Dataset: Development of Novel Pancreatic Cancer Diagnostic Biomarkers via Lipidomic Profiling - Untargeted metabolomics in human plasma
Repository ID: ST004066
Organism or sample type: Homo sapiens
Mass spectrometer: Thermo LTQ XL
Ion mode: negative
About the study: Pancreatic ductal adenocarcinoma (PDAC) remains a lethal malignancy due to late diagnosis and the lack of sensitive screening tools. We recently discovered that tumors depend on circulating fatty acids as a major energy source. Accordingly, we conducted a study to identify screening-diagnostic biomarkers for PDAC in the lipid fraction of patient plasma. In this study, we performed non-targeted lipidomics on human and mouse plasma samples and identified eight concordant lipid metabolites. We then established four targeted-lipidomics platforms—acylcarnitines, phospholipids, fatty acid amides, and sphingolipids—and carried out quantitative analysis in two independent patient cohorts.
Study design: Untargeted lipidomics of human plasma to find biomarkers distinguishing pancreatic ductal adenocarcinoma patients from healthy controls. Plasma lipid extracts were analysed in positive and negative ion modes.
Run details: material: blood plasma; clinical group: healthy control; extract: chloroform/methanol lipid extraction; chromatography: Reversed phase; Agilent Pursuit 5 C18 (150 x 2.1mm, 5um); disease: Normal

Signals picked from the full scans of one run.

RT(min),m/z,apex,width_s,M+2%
5.63,433.3,4.3e4,7,-
5.64,419.3,5.4e4,10,-
5.64,165.0,5.1e4,18,-
5.64,91.0,5.0e4,19,-
5.64,405.3,5.0e4,4,-
5.70,271.2,4.8e4,17,-
5.74,327.3,3.4e4,7,-
5.75,355.3,4.7e4,7,-
5.75,425.4,3.7e4,23,-
5.85,293.2,3.1e4,8,-
5.91,719.6,6.8e4,5,-
5.91,341.3,3.5e4,7,-
5.99,285.2,5.5e4,43,-
5.99,249.0,4.8e4,25,-
6.05,643.6,8.0e4,5,-
6.05,719.5,6.9e4,7,-
6.06,229.2,8.1e4,34,-
6.07,293.2,3.6e4,30,-
6.08,327.3,4.0e4,40,-
6.09,201.1,7.6e4,45,-
6.09,271.2,5.9e4,42,-
6.09,341.3,3.7e4,30,-
6.17,745.5,8.9e4,8,-
6.26,215.2,5.7e4,5,-
6.28,249.0,3.4e4,11,-
6.29,91.0,4.1e4,31,-
6.36,173.1,1.2e5,27,-
6.37,201.1,7.7e4,3,-
6.37,215.2,5.6e4,17,-
6.37,733.5,3.2e4,4,-
6.42,201.1,6.8e4,15,-
6.44,159.1,4.7e4,43,-
6.46,145.1,4.9e4,39,-
6.46,383.4,3.3e4,6,-
6.46,131.1,2.7e4,16,-
6.49,138.0,3.7e4,27,-
6.55,824.5,1.0e5,8,-
6.56,293.2,2.0e4,7,-
6.72,747.6,2.9e5,7,10
6.72,737.5,1.4e4,4,-
6.72,115.8,9.4e3,4,-
6.81,850.6,9.1e4,9,16
6.84,762.5,1.3e4,4,-
6.89,776.5,2.8e4,6,-
6.89,313.3,1.3e4,10,-
6.97,826.6,1.2e5,7,13
7.08,852.6,1.7e4,9,-
7.10,802.6,1.7e5,11,12
7.10,155.0,1.1e4,7,-
7.18,250.1,1.5e5,33,-
7.19,239.1,2.1e4,34,-
7.24,159.1,3.5e4,9,-
7.24,243.2,3.5e4,21,-
7.24,215.2,2.8e4,24,-
7.24,138.0,2.7e4,8,-
7.24,131.1,1.9e4,8,-
7.27,293.2,1.8e4,7,-
7.28,299.3,2.6e4,11,-
7.37,722.5,7.9e4,6,-
7.42,395.4,5.6e4,10,-
7.42,423.4,5.2e4,10,-
7.42,409.4,5.1e4,10,-
7.42,828.6,4.9e4,16,-
7.42,437.4,3.6e4,9,-
7.43,113.0,7.5e5,8,-
7.43,748.5,6.7e4,7,-
7.43,355.3,3.1e4,15,-
7.46,381.4,5.3e4,9,-
7.46,299.3,4.7e4,17,-
7.46,229.2,4.7e4,10,-
7.46,313.3,4.3e4,18,-
7.46,327.3,3.8e4,20,-
7.46,187.1,3.3e4,29,-
7.46,341.3,3.3e4,18,-
7.46,369.3,3.1e4,12,-
7.47,271.2,4.2e4,16,-
7.47,285.2,4.1e4,27,-
7.48,257.2,4.5e4,30,-
7.48,201.1,3.4e4,10,-
7.48,181.0,2.5e4,3,-
7.48,383.4,2.2e4,5,-
7.52,173.1,8.7e4,5,-
7.52,201.1,4.5e4,3,-
7.54,229.2,4.6e4,10,-
7.55,243.2,4.0e4,19,-
7.55,215.2,3.7e4,9,-
7.55,159.1,3.7e4,11,-
7.55,138.0,3.1e4,10,-
7.55,91.0,2.4e4,42,-
7.56,187.1,6.4e4,13,-
7.56,145.1,4.4e4,10,-
7.56,131.1,2.4e4,9,-
7.59,173.1,1.0e5,7,-
7.64,775.6,3.5e4,7,-
7.68,778.6,1.8e4,5,-
7.69,878.6,2.9e4,8,-
7.81,804.6,1.3e5,11,12
7.83,155.0,1.2e4,12,-
7.96,854.6,5.5e4,9,-
8.01,173.1,9.2e4,24,-
